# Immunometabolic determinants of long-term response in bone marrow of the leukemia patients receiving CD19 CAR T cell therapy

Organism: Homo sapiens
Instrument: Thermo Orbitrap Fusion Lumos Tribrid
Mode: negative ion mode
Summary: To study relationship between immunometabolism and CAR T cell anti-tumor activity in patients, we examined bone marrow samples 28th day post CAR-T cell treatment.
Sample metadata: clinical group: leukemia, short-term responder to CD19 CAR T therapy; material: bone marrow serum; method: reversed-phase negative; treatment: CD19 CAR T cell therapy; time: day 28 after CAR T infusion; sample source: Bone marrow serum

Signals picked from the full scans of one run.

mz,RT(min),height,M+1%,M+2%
229.8743,2.45,2.1e5,-,-
164.9274,2.45,1.8e5,-,-
160.9128,2.46,1.7e5,-,-
144.0667,2.54,1.8e5,-,-
227.9050,2.60,4.9e5,-,-
297.0097,2.61,1.2e6,11,7
229.0694,2.61,1.1e6,8,-
103.0401,2.61,1.0e6,5,4
259.9988,2.61,9.7e5,5,-
247.9626,2.61,6.8e5,5,-
232.9980,2.61,4.3e5,8,-
185.9626,2.61,4.1e5,-,-
271.0103,2.61,3.8e5,10,-
258.9739,2.61,2.9e5,-,-
377.0335,2.61,2.7e5,14,-
346.9922,2.61,2.7e5,15,-
231.0455,2.61,2.6e5,-,-
202.9648,2.61,2.4e5,-,-
208.9774,2.61,2.2e5,-,-
182.9779,2.61,2.1e5,-,-
222.9895,2.61,2.1e5,-,-
291.0401,2.61,2.1e5,-,-
209.9765,2.61,2.0e5,-,-
219.0091,2.61,1.9e5,-,-
184.9736,2.61,1.8e5,-,-
284.9732,2.62,6.6e5,9,22
160.9988,2.62,3.9e5,-,-
229.9020,2.62,3.1e5,-,-
355.0516,2.62,2.6e5,20,-
288.9503,2.62,2.3e5,-,-
271.9994,2.63,7.0e5,12,-
121.0444,2.67,3.0e5,-,-
217.8656,2.74,3.5e5,-,-
229.8744,2.75,2.2e5,-,-
265.8510,2.75,1.9e5,-,-
121.0445,2.76,2.9e5,-,-
215.8686,2.79,5.7e5,-,-
315.8642,2.80,4.1e5,-,-
221.8426,2.80,2.6e5,-,-
197.8082,2.96,8.0e5,-,-
205.8398,2.96,7.5e5,-,-
207.8368,2.96,7.3e5,-,-
195.8112,2.96,6.2e5,-,-
199.8050,2.96,3.7e5,-,-
209.8338,2.96,2.3e5,-,-
146.9386,3.18,3.4e5,-,-
131.0350,3.29,2.5e5,-,-
257.0781,3.32,2.0e5,11,-
334.9116,3.58,2.6e5,-,-
383.8516,3.80,1.7e5,-,-
165.0418,3.82,3.9e5,6,-
352.8748,3.85,2.1e5,-,-
365.1356,3.87,2.3e5,20,-
268.9783,4.01,3.5e5,7,9
170.8334,4.01,1.9e5,-,-
183.0276,4.04,2.5e5,9,-
117.0557,4.16,2.3e5,-,-
438.0875,4.19,8.6e5,-,-
368.9956,4.19,4.0e5,15,11
430.0765,4.19,3.9e5,-,-
317.0172,4.19,3.5e5,-,-
429.0721,4.19,3.4e5,-,-
387.0008,4.19,3.1e5,15,-
367.9925,4.19,2.4e5,-,-
475.0769,4.19,2.1e5,-,-
316.0149,4.19,2.0e5,-,-
431.0815,4.19,1.9e5,35,27
476.0802,4.19,1.8e5,26,-
507.0777,4.19,1.8e5,23,-
164.0718,4.19,8.7e5,-,-
439.0904,4.19,7.2e5,18,7
233.0626,4.19,5.6e5,9,-
293.0142,4.19,4.9e5,9,6
291.0185,4.19,3.8e5,16,-
273.0077,4.19,3.6e5,9,-
232.0592,4.19,3.5e5,-,-
295.0331,4.19,3.3e5,12,-
292.0109,4.19,3.1e5,-,-
121.0445,4.19,2.7e5,-,-
290.0153,4.19,2.4e5,-,-
437.0845,4.19,2.3e5,-,-
294.0299,4.19,2.2e5,-,-
309.9989,4.19,2.1e5,-,-
308.9847,4.19,2.0e5,-,-
506.0748,4.19,1.9e5,-,-
385.9977,4.19,1.8e5,-,-
311.0055,4.21,2.7e5,-,-
272.0044,4.21,2.4e5,-,-
116.9473,4.31,2.3e5,-,-
160.8422,4.41,4.3e5,-,-
125.8732,4.64,2.0e5,-,-
202.9133,4.65,4.7e5,-,-
144.9424,4.66,2.9e5,-,-
266.9238,4.74,2.0e5,-,-
121.0445,4.80,2.6e5,-,-
162.8392,4.84,4.4e5,-,-
205.8398,4.85,4.2e5,-,-
215.8686,4.85,3.5e5,-,-
217.8656,4.88,2.3e5,-,-
114.9516,4.89,8.6e5,-,-
278.8742,4.89,4.3e5,-,-
168.9463,4.89,1.7e5,-,-
315.8642,4.92,3.8e5,-,-
197.8082,4.95,4.1e5,-,-
207.8368,4.95,4.1e5,-,-
195.8112,4.95,3.2e5,-,-
196.9573,4.95,2.1e5,-,-
199.8050,4.95,1.9e5,-,-
188.9077,4.96,5.6e5,-,-
352.8748,4.96,2.7e5,-,-
200.9332,5.01,7.2e5,-,-
196.9413,5.06,1.1e6,-,-
220.9240,5.11,1.8e5,-,-
154.9466,5.12,3.6e5,-,-
328.8947,5.12,2.5e5,-,-
571.1312,5.16,7.7e5,24,-
190.9047,5.23,2.3e5,-,-
199.9364,5.24,6.2e5,-,-
197.9404,5.25,9.5e5,-,-
225.8975,5.25,3.4e5,-,-
171.9413,5.25,2.4e5,-,-
248.9189,5.26,7.4e5,-,-
142.9466,5.26,5.5e5,-,-
611.1377,5.28,1.1e6,24,5
457.5862,5.28,4.0e5,36,-
595.1428,5.29,4.3e5,-,-
309.1096,5.30,3.8e5,15,-
469.5914,5.31,2.1e5,46,-
627.1326,5.32,9.8e5,27,-
465.5833,5.32,3.3e5,40,-
572.1152,5.33,7.5e5,-,-
549.0880,5.33,2.1e5,-,-
198.9323,5.33,2.0e5,-,-
121.0445,5.34,3.0e5,-,-
477.5889,5.34,2.3e5,32,-
284.0888,5.34,2.2e5,-,-
588.1105,5.38,5.9e5,20,-
458.0783,5.40,2.6e5,36,-
147.0663,5.41,3.4e5,-,-
117.0557,5.43,2.5e5,-,-
334.9116,5.47,2.9e5,-,-
194.0460,5.48,2.1e5,-,-
756.4019,5.50,2.1e5,45,-
225.0882,5.52,4.9e5,-,-
255.8223,5.52,3.6e5,-,-
257.8193,5.52,3.5e5,-,-
286.0909,5.56,2.6e5,-,-
308.0259,5.56,2.4e5,-,-
242.1487,5.56,2.2e5,-,-
256.9553,5.56,3.5e5,-,-
382.1006,5.56,3.4e5,-,-
219.8456,5.56,3.0e5,-,-
229.8744,5.56,2.1e5,-,-
310.1160,5.57,2.2e5,-,-
274.0028,5.60,1.8e5,-,-
170.8334,5.62,2.0e5,-,-
206.9727,5.64,6.4e5,-,-
221.8426,5.64,2.0e5,-,-
513.1953,5.65,2.8e5,-,-
147.0663,5.67,3.8e5,-,-
216.9810,5.68,2.1e5,-,-
693.8018,5.69,2.1e5,71,-
224.9885,5.72,1.2e6,4,8
185.0432,5.72,1.1e6,7,-
298.9890,5.72,4.1e5,12,-
257.1008,5.72,4.1e5,-,-
261.9781,5.72,3.8e5,-,-
247.0137,5.72,3.4e5,-,-
325.0412,5.72,3.4e5,-,-
288.0303,5.72,2.0e5,-,-
302.9660,5.72,1.8e5,-,-
241.9207,5.72,1.7e5,-,-
175.0143,5.73,2.3e5,-,-
199.9782,5.73,1.9e5,-,-
300.0308,5.73,1.8e5,-,-
272.9896,5.73,1.7e5,-,-
195.0524,5.73,7.4e5,-,-
343.1275,5.74,2.2e5,-,-
383.0727,5.74,1.8e5,-,-
964.3258,5.75,4.4e5,42,-
116.0505,5.76,9.5e5,-,-
261.0410,5.76,8.4e5,12,32
501.6325,5.76,8.2e5,43,-
194.0458,5.76,8.0e5,-,-
655.2266,5.76,6.7e5,-,-
333.0405,5.76,5.9e5,15,-
145.0506,5.76,5.7e5,-,-
583.0928,5.76,5.2e5,34,-
497.1420,5.76,5.0e5,25,-
331.0217,5.76,5.0e5,17,12
142.0662,5.76,4.9e5,-,-
348.0050,5.76,4.8e5,-,-
425.0086,5.76,4.5e5,21,-
329.0262,5.76,4.5e5,20,-
355.0254,5.76,4.5e5,-,-
491.1249,5.76,4.3e5,-,-
552.0948,5.76,4.2e5,27,-
225.0645,5.76,4.2e5,10,-
356.0248,5.76,4.1e5,-,-
349.0124,5.76,3.9e5,19,28
339.0574,5.76,3.7e5,13,-
506.0889,5.76,3.7e5,-,-
489.1065,5.76,3.7e5,-,-
741.1775,5.76,3.6e5,-,-
514.1097,5.76,3.6e5,-,-
231.0874,5.76,3.5e5,12,-
407.0035,5.76,3.4e5,21,14
507.0957,5.76,3.3e5,-,-
513.1100,5.76,2.8e5,-,-
469.0999,5.76,2.6e5,-,-
394.0103,5.76,2.4e5,19,-
492.6504,5.76,2.4e5,-,-
487.1125,5.76,2.3e5,-,-
603.6780,5.76,2.3e5,-,-
311.0154,5.76,2.2e5,-,-
614.6687,5.76,2.0e5,-,-
204.0799,5.76,2.0e5,-,-
317.0630,5.76,1.9e5,-,-
565.0875,5.76,1.7e5,-,-
497.0681,5.76,1.7e5,-,-
505.0765,5.76,1.7e5,-,-
365.1352,5.77,1.7e5,-,-
152.1168,5.78,5.6e5,-,-
176.0387,5.79,2.5e5,-,-
147.0663,5.82,2.8e5,-,-
279.0986,5.84,4.9e5,13,-
261.0881,5.84,3.2e5,-,-
324.0729,5.84,2.8e5,-,-
331.0608,5.85,3.0e5,-,-
249.0381,5.88,2.6e5,-,-
135.0452,5.88,1.9e5,-,-
288.9835,5.88,1.8e5,-,-
163.0401,5.88,1.7e5,-,-
129.0557,5.90,2.5e5,-,-
259.1299,5.91,2.3e5,-,-
157.0507,5.94,1.7e5,-,-
465.1631,5.95,4.5e5,20,-
411.1274,5.95,2.4e5,-,-
170.8333,5.95,2.1e5,-,-
121.0295,5.96,5.2e5,8,-
281.1118,6.01,2.4e5,-,-
307.0065,6.01,2.0e5,-,-
259.1299,6.02,1.2e6,12,-
181.9918,6.02,8.6e5,7,4
166.1325,6.03,9.9e5,-,-
925.4516,6.04,4.4e5,52,-
189.9833,6.05,1.2e6,8,65
178.9779,6.06,4.4e5,-,-
158.0823,6.07,4.0e5,-,-
190.0544,6.07,3.5e5,-,-
315.8641,6.07,2.9e5,-,-
197.8081,6.07,2.7e5,-,-
195.8111,6.07,2.1e5,-,-
822.2923,6.09,2.6e5,43,-
334.9115,6.12,2.7e5,-,-
255.8223,6.14,4.7e5,-,-
207.8368,6.14,3.1e5,-,-
205.8397,6.14,3.1e5,-,-
142.0663,6.14,3.0e5,-,-
186.0561,6.14,2.1e5,-,-
293.1145,6.15,5.4e5,-,-
328.1516,6.16,2.9e5,-,-
648.3010,6.16,2.5e5,-,-
125.8732,6.17,1.8e5,-,-
309.1194,6.19,4.4e5,-,-
188.0354,6.19,1.9e5,-,-
144.0455,6.19,1.8e5,-,-
217.8656,6.20,2.5e5,-,-
612.3004,6.22,1.1e6,32,7
371.0983,6.23,2.1e5,-,-
534.2573,6.24,3.5e5,24,-
406.1424,6.26,2.5e5,19,-
1075.5181,6.28,7.1e5,57,17
632.7414,6.32,1.3e6,58,-
628.2336,6.32,5.9e5,87,-
623.7595,6.32,5.1e5,68,-
620.7521,6.32,3.9e5,62,-
632.2439,6.32,2.1e5,-,-
1226.5420,6.32,1.9e5,-,-
630.7574,6.32,1.7e5,-,-
684.7948,6.33,9.5e5,81,-
498.2572,6.33,4.8e5,-,-
704.7684,6.33,4.4e5,68,-
261.1244,6.33,2.2e5,-,-
700.2598,6.33,1.9e5,-,-
1261.5814,6.33,1.8e5,-,-
1040.4780,6.34,6.2e5,54,-
641.2789,6.34,3.8e5,63,-
539.7086,6.34,3.4e5,-,-
508.7448,6.34,2.9e5,-,-
777.8262,6.34,2.4e5,89,-
165.0194,6.35,8.8e5,9,-
353.1454,6.36,1.2e6,14,-
171.0122,6.36,8.6e5,-,-
159.0663,6.36,4.5e5,-,-
188.0929,6.36,1.8e5,-,-
363.1199,6.37,2.2e5,-,-
332.1254,6.37,1.8e5,-,-
281.1005,6.37,9.6e5,16,-
187.0144,6.37,3.6e5,-,-
134.0611,6.37,2.9e5,-,-
330.0961,6.37,2.3e5,-,-
367.0513,6.37,2.2e5,-,-
246.0384,6.37,2.1e5,-,-
404.0415,6.37,1.7e5,-,-
319.9838,6.38,7.7e5,11,-
259.0136,6.38,4.3e5,-,-
1112.4946,6.38,2.3e5,138,-
274.9859,6.38,2.0e5,-,-
265.0307,6.38,1.8e5,-,-
753.2988,6.39,1.2e6,68,-
750.2912,6.39,6.1e5,101,-
773.2721,6.39,5.6e5,89,-
768.7638,6.39,4.7e5,102,-
761.2828,6.39,4.5e5,109,-
781.2793,6.39,3.0e5,-,-
764.2872,6.39,2.4e5,-,-
145.0619,6.43,1.2e6,-,-
417.0424,6.43,3.8e5,-,-
371.0364,6.43,3.1e5,-,-
300.0186,6.43,3.1e5,-,-
321.0625,6.43,2.8e5,-,-
363.0287,6.43,2.5e5,-,-
393.0619,6.43,2.2e5,-,-
399.0788,6.43,2.1e5,-,-
362.0207,6.43,2.0e5,-,-
127.0513,6.43,1.8e5,-,-
255.8222,6.43,6.3e5,-,-
257.8192,6.43,6.0e5,-,-
162.8392,6.43,4.2e5,-,-
197.8081,6.43,4.1e5,-,-
195.8110,6.43,3.7e5,-,-
207.8367,6.43,3.0e5,-,-
205.8397,6.43,3.0e5,-,-
259.8161,6.43,2.1e5,-,-
199.8050,6.43,1.9e5,-,-
949.3917,6.46,2.3e5,48,-
261.0074,6.48,2.2e5,-,-
747.3692,6.49,4.8e5,43,-
763.3274,6.49,3.9e5,-,-
352.8537,6.49,2.0e5,-,-
837.7829,6.50,7.1e5,86,-
833.2751,6.50,6.4e5,84,-
828.8005,6.50,4.6e5,88,-
848.7738,6.50,3.1e5,61,-
825.7937,6.50,2.3e5,95,-
837.2850,6.50,2.2e5,-,-
844.2654,6.50,2.1e5,-,-
441.2359,6.53,4.5e5,-,-
782.2913,6.54,2.9e5,75,-
835.3487,6.54,2.0e5,-,-
277.1557,6.55,2.2e5,-,-
649.2849,6.56,4.8e5,30,-
225.8974,6.56,4.3e5,-,-
215.0924,6.57,5.0e5,11,-
731.8119,6.59,2.7e5,93,-
319.9838,6.61,1.1e6,13,-
441.1982,6.61,6.9e5,23,-
259.0136,6.61,6.4e5,13,-
187.0144,6.61,5.1e5,-,-
555.1939,6.61,4.2e5,63,-
160.8421,6.61,4.1e5,-,-
367.0514,6.61,3.9e5,-,-
343.0712,6.61,3.5e5,-,-
273.9781,6.61,3.0e5,-,-
404.0415,6.61,3.0e5,-,-
299.9262,6.61,2.6e5,-,-
575.1672,6.61,2.3e5,-,-
291.0303,6.61,2.0e5,-,-
351.9054,6.61,1.9e5,-,-
228.9808,6.61,1.7e5,-,-
291.8945,6.61,1.7e5,-,-
1111.3955,6.61,1.7e5,-,-
203.0020,6.61,5.5e5,-,-
236.9884,6.61,3.2e5,-,-
349.9085,6.61,2.9e5,-,-
265.0306,6.61,2.7e5,-,-
309.9551,6.61,2.5e5,-,-
274.9859,6.61,2.4e5,-,-
349.0883,6.61,2.3e5,-,-
289.8973,6.61,1.8e5,-,-
332.9765,6.61,1.7e5,-,-
301.9232,6.61,1.7e5,-,-
219.8455,6.62,4.9e5,-,-
364.0473,6.62,4.4e5,-,-
162.9825,6.62,2.4e5,-,-
221.8425,6.63,3.2e5,-,-
446.9941,6.64,5.1e5,19,-
365.9404,6.64,2.3e5,-,-
527.6923,6.64,1.9e5,-,-
269.9608,6.64,1.7e5,-,-
1056.3919,6.64,1.7e5,-,-
279.9896,6.65,6.0e5,-,-
215.8685,6.65,3.8e5,-,-
131.0713,6.67,1.1e6,7,-
827.3226,6.67,2.3e5,56,-
265.8509,6.67,2.1e5,-,-
606.7442,6.68,1.9e5,-,-
688.7853,6.68,1.8e5,83,-
595.7534,6.69,1.1e6,54,-
